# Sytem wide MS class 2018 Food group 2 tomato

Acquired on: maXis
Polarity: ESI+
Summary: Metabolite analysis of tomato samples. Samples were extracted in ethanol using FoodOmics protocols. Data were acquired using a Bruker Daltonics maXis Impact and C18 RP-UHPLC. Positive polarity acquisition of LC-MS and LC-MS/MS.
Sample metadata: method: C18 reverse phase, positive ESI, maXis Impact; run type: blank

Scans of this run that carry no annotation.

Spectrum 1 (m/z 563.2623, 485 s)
Mass       rel_int
=====================
563.262    100.0
282.281    13.2
310.308    9.1
299.309    7.0

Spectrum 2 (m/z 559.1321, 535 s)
Mass       rel_int
=====================
559.132    100.0
559.403    5.2

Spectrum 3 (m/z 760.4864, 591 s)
Mass       rel_int
=====================
760.485    100.0
426.238    36.3
457.233    30.5
337.276    16.6
458.235    10.5
504.252    10.4
758.033    9.9
427.247    9.3
185.991    8.6
439.217    7.7
120.966    6.8
167.980    6.8
505.246    6.7
757.511    6.4
328.259    6.2
226.950    5.7
573.481    5.2

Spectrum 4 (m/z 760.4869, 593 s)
Mass       rel_int
=====================
760.486    100.0
457.231    30.3
426.237    19.8
337.275    16.1
717.448    8.6
504.249    7.3
439.225    7.2
301.211    7.1
458.235    6.8
120.967    6.7
758.515    5.7
306.275    5.5
505.246    5.3
326.221    5.2
758.014    5.2
185.986    4.9
704.610    4.9
757.522    4.7

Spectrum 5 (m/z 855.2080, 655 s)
Mass       rel_int
=====================
855.206    100.0
357.068    6.0
356.068    6.0
317.875    3.7

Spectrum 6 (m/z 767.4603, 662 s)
Mass       rel_int
=====================
767.458    100.0
489.239    10.9
487.220    8.7
465.238    6.7
170.981    6.5
226.953    6.3
325.208    6.0
468.256    5.6
488.220    5.0
467.257    4.9
323.200    4.6
216.921    4.0
763.855    3.8

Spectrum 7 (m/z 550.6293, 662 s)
Mass       rel_int
=====================
550.628    100.0
216.919    4.6

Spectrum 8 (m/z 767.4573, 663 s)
Mass       rel_int
=====================
767.460    100.0
325.211    11.4
489.235    10.7
323.196    9.3
487.222    7.2
467.256    5.5
226.949    3.9
466.235    3.5
326.218    3.3
216.927    3.0

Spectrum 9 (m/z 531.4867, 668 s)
Mass       rel_int
=====================
531.487    100.0
158.963    11.8
90.976     4.9

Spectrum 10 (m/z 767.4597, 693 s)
Mass       rel_int
=====================
767.461    100.0
487.218    12.1
226.951    9.8
489.237    9.5
325.214    9.4
317.889    8.1
467.257    7.3
216.930    6.8
465.249    6.1
218.920    5.4

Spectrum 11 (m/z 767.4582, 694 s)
Mass       rel_int
=====================
767.462    100.0
325.213    10.8
323.199    9.1
226.952    7.8
467.254    7.7
317.875    7.1
489.233    6.5
487.220    5.7
170.980    4.7
295.900    4.4
465.239    4.0
548.812    4.0

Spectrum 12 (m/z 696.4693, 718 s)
Mass       rel_int
=====================
559.518    100.0
560.518    33.0
696.470    22.2
317.879    10.9
226.952    8.7
561.528    7.0
158.962    5.7
295.898    5.4
681.145    5.3

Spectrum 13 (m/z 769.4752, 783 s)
Mass       rel_int
=====================
769.475    100.0
767.459    14.8
467.252    13.9
325.212    13.0
489.234    8.5
226.951    7.3
468.258    7.0
490.234    3.7
170.977    3.1
317.874    2.4
433.191    2.3
326.220    2.3
216.931    2.2

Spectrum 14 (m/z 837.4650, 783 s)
Mass       rel_int
=====================
769.478    100.0
770.473    46.3
226.952    17.8
767.462    16.2
216.923    11.6
771.488    7.7
768.476    6.1
489.235    5.3

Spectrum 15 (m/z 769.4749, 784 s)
Mass       rel_int
=====================
769.477    100.0
325.211    17.9
489.237    10.5
767.460    8.8
467.253    6.7
216.924    4.3
170.979    4.0
326.216    3.2
226.953    3.0
490.240    2.8
468.256    2.7
491.240    2.6
158.966    2.1
